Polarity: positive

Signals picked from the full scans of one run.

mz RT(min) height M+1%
169.981 11.49 8.1e0 -
413.220 11.49 6.1e0 -
533.371 11.50 1.1e1 -
286.125 11.50 8.1e0 -
158.969 11.51 3.8e1 -
113.016 11.52 2.0e1 -
532.359 11.53 2.7e1 -
143.964 11.53 2.6e1 -
117.970 11.53 6.1e0 -
112.521 11.53 1.7e1 -
558.176 11.54 1.4e1 -
145.960 11.54 1.3e1 -
111.986 11.54 1.2e1 -
560.192 11.54 9.1e0 -
280.238 11.54 8.1e0 -
545.261 11.54 5.1e0 -
597.307 11.55 2.5e1 -
115.965 11.55 2.1e1 -
334.252 11.55 1.3e1 -
140.998 11.57 2.5e1 -
527.239 11.57 1.4e1 -
469.117 11.58 7.1e0 -
101.511 11.58 5.1e0 -
413.210 11.58 5.1e0 -
114.019 11.58 5.1e0 -
128.954 11.59 2.3e1 -
112.970 11.59 8.2e0 -
159.968 11.59 1.1e1 -
245.889 11.59 7.6e0 -
111.524 11.60 3.2e1 -
523.280 11.61 1.8e1 -
130.969 11.61 1.7e1 -
287.632 11.61 1.1e1 -
529.261 11.61 1.0e1 -
182.979 11.62 3.8e1 -
156.981 11.62 1.5e1 -
140.957 11.62 1.1e1 -
142.996 11.62 8.8e0 -
111.981 11.63 1.5e1 -
537.301 11.64 2.5e1 -
354.270 11.64 2.1e1 -
113.020 11.64 1.4e1 -
288.648 11.64 1.0e1 -
112.960 11.64 9.9e0 -
562.212 11.64 5.1e0 -
507.274 11.65 2.9e1 -
112.522 11.65 1.7e1 -
101.009 11.65 7.1e0 -
117.962 11.66 1.3e1 -
101.073 11.66 1.3e1 -
138.970 11.66 6.1e0 -
100.015 11.67 9.1e0 -
144.985 11.67 5.5e0 -
489.267 11.68 3.1e1 -
452.244 11.68 2.0e1 -
101.510 11.69 5.8e0 -
284.933 11.69 5.1e0 -
100.961 11.69 5.1e0 -
579.286 11.69 3.1e1 -
165.990 11.69 1.2e1 -
635.197 11.69 8.1e0 -
100.511 11.70 4.5e1 -
184.990 11.70 3.6e1 -
101.077 11.70 1.2e1 -
158.004 11.70 1.0e1 -
497.315 11.70 9.6e0 -
213.887 11.70 5.6e0 -
158.964 11.71 3.8e1 -
143.963 11.71 2.7e1 -
471.244 11.71 1.7e1 -
529.255 11.71 8.1e0 -
241.889 11.72 2.4e1 -
114.016 11.72 6.7e0 -
537.306 11.73 2.6e1 -
125.968 11.73 9.1e0 -
569.240 11.73 8.1e0 -
149.961 11.73 8.1e0 -
261.227 11.74 1.8e1 -
112.958 11.74 8.1e0 -
163.994 11.75 6.1e0 -
100.961 11.75 5.8e0 -
508.290 11.76 5.1e0 -
183.973 11.78 1.2e1 -
178.997 11.79 1.0e1 -
143.964 11.80 2.4e1 -
185.991 11.80 1.2e1 -
182.196 11.81 5.1e0 -
113.016 11.82 1.8e1 -
102.090 11.82 1.2e1 -
169.984 11.82 1.0e1 -
101.071 11.83 1.5e1 -
579.292 11.83 8.1e0 -
111.625 11.83 5.1e0 -
140.997 11.84 1.7e1 -
224.997 11.84 7.1e0 -
100.015 11.85 1.1e1 -
110.524 11.85 7.1e0 -
101.012 11.85 6.1e0 -
158.967 11.86 3.8e1 -
128.958 11.86 2.4e1 -
102.131 11.86 6.1e0 -
241.892 11.86 2.8e1 -
496.345 11.86 2.1e1 -
126.974 11.86 6.1e0 -
143.960 11.87 2.6e1 -
137.972 11.87 1.6e1 -
115.967 11.88 2.2e1 -
284.904 11.88 8.1e0 -
154.974 11.89 1.6e1 -
145.959 11.89 1.6e1 -
186.968 11.90 2.8e1 -
280.248 11.90 7.9e0 -
183.964 11.90 5.1e0 -
485.399 11.91 1.4e1 -
314.242 11.91 8.1e0 -
101.516 11.91 7.1e0 -
158.002 11.91 5.1e0 -
167.979 11.91 7.1e0 -
489.267 11.92 2.5e1 -
291.255 11.92 2.1e1 -
498.398 11.92 1.5e1 -
101.068 11.92 1.0e1 -
291.262 11.93 2.2e1 -
498.412 11.93 1.6e1 -
358.275 11.93 1.3e1 -
108.970 11.93 6.1e0 -
112.520 11.94 2.2e1 -
467.361 11.94 1.3e1 -
528.421 11.95 2.9e1 -
100.011 11.95 1.5e1 -
393.335 11.95 1.2e1 -
282.921 11.95 6.5e0 -
579.299 11.96 2.8e1 -
415.307 11.96 2.1e1 -
102.094 11.96 1.7e1 -
468.377 11.96 1.3e1 -
158.012 11.96 6.1e0 -
380.334 11.97 3.3e1 -
113.018 11.97 2.2e1 -
112.964 11.97 9.7e0 -
159.971 11.97 9.1e0 -
445.316 11.97 4.2e1 -
410.354 11.97 3.9e1 -
423.336 11.97 2.6e1 -
141.002 11.98 2.4e1 -
169.979 11.98 1.0e1 -
520.348 11.98 7.1e0 -
171.995 11.98 5.1e0 -
128.953 11.99 2.4e1 -
196.005 11.99 9.1e0 -
145.955 12.00 1.6e1 -
507.289 12.00 1.2e1 -
151.975 12.00 5.1e0 -
111.524 12.01 3.3e1 -
489.257 12.01 2.1e1 -
201.014 12.01 1.6e1 -
142.962 12.01 9.1e0 -
102.507 12.02 6.1e0 -
167.991 12.02 5.1e0 -
101.075 12.02 1.4e1 -
184.992 12.03 3.5e1 -
140.958 12.03 2.2e1 -
277.189 12.03 2.1e1 -
156.996 12.03 1.5e1 -
402.303 12.04 2.0e1 -
111.521 12.05 2.7e1 -
396.333 12.06 2.9e1 -
117.959 12.06 1.3e1 -
114.023 12.06 9.1e0 -
354.932 12.06 5.1e0 -
107.070 12.07 5.1e0 -
143.961 12.08 3.3e1 -
438.367 12.08 9.1e0 -
108.964 12.08 6.1e0 -
165.988 12.08 2.0e1 -
112.969 12.09 1.4e1 -
528.415 12.10 2.3e1 -
114.017 12.10 4.8e0 -
144.988 12.11 8.1e0 -
349.302 12.12 1.7e1 -
402.295 12.12 1.5e1 -
149.950 12.13 5.2e0 -
396.339 12.13 2.8e1 -
313.244 12.13 2.1e1 -
579.306 12.13 1.8e1 -
125.967 12.13 1.1e1 -
159.973 12.13 8.5e0 -
102.130 12.13 5.1e0 -
102.093 12.14 1.6e1 -
153.957 12.14 9.3e0 -
138.991 12.14 9.1e0 -
572.459 12.14 8.1e0 -
454.382 12.15 2.6e1 -
117.962 12.15 1.2e1 -
503.357 12.16 7.1e0 -
354.933 12.16 6.1e0 -
379.317 12.17 3.1e1 -
327.261 12.17 1.2e1 -
130.969 12.17 9.1e0 -
313.918 12.17 8.4e0 -
